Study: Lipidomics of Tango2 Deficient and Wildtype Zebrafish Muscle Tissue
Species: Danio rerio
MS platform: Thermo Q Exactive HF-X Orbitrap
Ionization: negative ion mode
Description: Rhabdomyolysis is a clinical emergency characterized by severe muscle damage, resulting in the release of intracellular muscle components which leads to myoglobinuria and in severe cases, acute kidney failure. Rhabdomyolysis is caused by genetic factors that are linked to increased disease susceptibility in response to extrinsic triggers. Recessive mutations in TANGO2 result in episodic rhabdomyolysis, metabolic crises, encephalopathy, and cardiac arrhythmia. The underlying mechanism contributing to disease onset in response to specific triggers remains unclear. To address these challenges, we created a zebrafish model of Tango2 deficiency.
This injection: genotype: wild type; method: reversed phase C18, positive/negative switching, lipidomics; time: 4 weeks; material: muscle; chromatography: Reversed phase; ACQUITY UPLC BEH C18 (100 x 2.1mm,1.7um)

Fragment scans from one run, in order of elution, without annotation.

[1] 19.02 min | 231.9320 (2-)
# strong (> 20 %)
99.9248 100.9325 115.9196 116.9277 127.8696 129.9352 142.9432 143.9511 144.9231 175.9414 181.8974 186.9340 187.9419 204.8845

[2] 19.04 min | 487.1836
# strong (> 20 %)
73.0397 215.0604 259.1067 487.1834
# weak (≤ 20 %)
60.9387 83.1187 85.0399 98.0140 173.0585 189.8088 356.0794 407.7758

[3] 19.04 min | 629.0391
# strong (> 20 %)
629.0394
# weak (≤ 20 %)
64.0086 96.1063 156.8041 219.0866 219.1110 503.2086 609.0286

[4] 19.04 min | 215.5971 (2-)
# strong (> 20 %)
125.8725 157.8625
# weak (≤ 20 %)
61.9874 122.8934 126.8803 166.9920 170.8710 182.8594 194.9878 219.1031

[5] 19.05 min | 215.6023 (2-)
# strong (> 20 %)
125.8724 157.8626
# weak (≤ 20 %)
61.9873 122.8935 126.8803 159.0418 166.9920 170.8706 182.8584 194.9875 219.0958

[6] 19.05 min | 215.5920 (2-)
# strong (> 20 %)
125.8725 157.8626
# weak (≤ 20 %)
61.9872 122.8936 126.8803 170.8703 182.8595 194.9871 219.0748

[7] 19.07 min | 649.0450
# strong (> 20 %)
649.0464
# weak (≤ 20 %)
60.9363 167.0847 213.0155 220.2050 293.3184 347.0127 387.0245 405.0083 435.0233 580.0513 629.0390

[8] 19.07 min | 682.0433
# strong (> 20 %)
213.0147 453.0335 682.0463
# weak (≤ 20 %)
52.0471 60.9339 60.9370 92.9943 143.0106 218.2318 296.2525 650.0532

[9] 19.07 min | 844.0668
# strong (> 20 %)
61.9876 193.8430 219.0047 219.0308 603.8582

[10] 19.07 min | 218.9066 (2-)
# strong (> 20 %)
61.9872 127.8695 129.8664 160.8419 172.8835 174.9902 184.8765 198.9825 198.9995 201.8345 201.8798 202.8868
# weak (≤ 20 %)
166.8666 175.0367

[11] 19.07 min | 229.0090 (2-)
# strong (> 20 %)
80.9159 229.0098
# weak (≤ 20 %)
99.9248 100.9248 125.8726 157.8625 181.8973 182.9541 185.0582 188.9967 202.8865 204.8842 209.0031 218.7306

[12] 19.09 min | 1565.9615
# strong (> 20 %)
218.7031 876.8589

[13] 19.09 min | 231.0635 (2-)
# strong (> 20 %)
140.9599 159.0423 167.0672 184.9499 231.0638
# weak (≤ 20 %)
99.9249 115.9195 127.8697 143.9511 156.9548 175.9411 181.8977 187.0732 187.9416

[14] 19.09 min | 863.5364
# strong (> 20 %)
72.9323 78.9278 213.0142 342.1629 414.1861 490.0844

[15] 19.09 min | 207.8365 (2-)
# strong (> 20 %)
125.8724 127.8695 159.8596 162.8387 163.8465
# weak (≤ 20 %)
60.6500 99.9252 103.9190 157.8625 162.9825 163.9858 176.8590 207.8389 217.2962

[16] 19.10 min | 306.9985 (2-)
# strong (> 20 %)
286.9924 306.9996
# weak (≤ 20 %)
51.2011 59.4423 60.6473 60.6503 214.9274 217.2858 238.9917 240.9871 266.9864 278.9907 287.9040 301.6629

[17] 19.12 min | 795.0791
# strong (> 20 %)
215.9805 795.0753
# weak (≤ 20 %)
157.0403 169.7879 553.0311

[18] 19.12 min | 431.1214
# strong (> 20 %)
173.0580 199.0374 231.0752
# weak (≤ 20 %)
143.0498 171.0558 231.0117 390.9951 411.0071

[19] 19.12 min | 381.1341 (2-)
# strong (> 20 %)
381.1342
# weak (≤ 20 %)
60.6806 60.6835 65.0781 96.9587 154.0530 155.5277 159.8876 208.0753 216.7809 216.8058 240.0657 340.9821 361.0063

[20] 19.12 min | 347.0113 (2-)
# strong (> 20 %)
327.0067 347.0121
# weak (≤ 20 %)
54.7242 58.8014 60.5733 61.0555 82.4601 177.4520 184.2296 189.1042 196.7489 219.3660 270.6537 307.0024

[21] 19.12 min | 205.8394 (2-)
# strong (> 20 %)
125.8724 157.8625 160.8416 161.8495
# weak (≤ 20 %)
118.9921 123.8771 126.8804 162.9821 174.8604 205.8409 219.3696

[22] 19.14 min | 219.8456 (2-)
# strong (> 20 %)
219.8455
# weak (≤ 20 %)
129.8664 143.8983 159.8937 160.8418 161.8565 184.8760 201.8348 201.8807 202.8869

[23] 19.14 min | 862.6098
# strong (> 20 %)
213.0143 215.7629 215.7893
# weak (≤ 20 %)
94.9424 364.4250 435.0276 580.4731 826.8041

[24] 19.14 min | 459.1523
# strong (> 20 %)
245.0909 459.1523
# weak (≤ 20 %)
66.9970 215.9329 215.9591 430.4855

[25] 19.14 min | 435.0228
# strong (> 20 %)
435.0231
# weak (≤ 20 %)
174.9557 215.9384 306.9995 327.0069 347.0123 367.0164 415.0152

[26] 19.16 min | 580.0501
# strong (> 20 %)
580.0502
# weak (≤ 20 %)
61.9856 218.9966 219.0216 367.0358 413.8362 491.0481 531.5015 559.0353 560.0455

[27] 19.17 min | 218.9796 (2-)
# strong (> 20 %)
61.9872 128.8698 129.8666 159.8933 160.8419 170.9873 172.8833 174.9894 178.9925 184.8763 198.9813 201.8348 201.8795 202.8868

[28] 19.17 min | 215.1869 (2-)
# strong (> 20 %)
125.8725 157.8626
# weak (≤ 20 %)
78.9179 122.8933 126.8802 128.9950 159.0422 166.9924 170.8701 182.8600 186.8965 194.9872 197.1177 219.1141

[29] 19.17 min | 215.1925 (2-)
# strong (> 20 %)
125.8724 157.8626
# weak (≤ 20 %)
60.5709 78.9180 122.8934 126.8802 159.0420 166.9921 170.8706 182.8594 186.8979 194.9872 195.0059 219.4528

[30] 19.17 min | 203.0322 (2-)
# strong (> 20 %)
159.0422 203.0324
# weak (≤ 20 %)
99.9251 123.8771 143.8648 159.8544 160.0465 160.8922 161.0124 161.8937 166.8327 182.9871 219.4384 221.8428
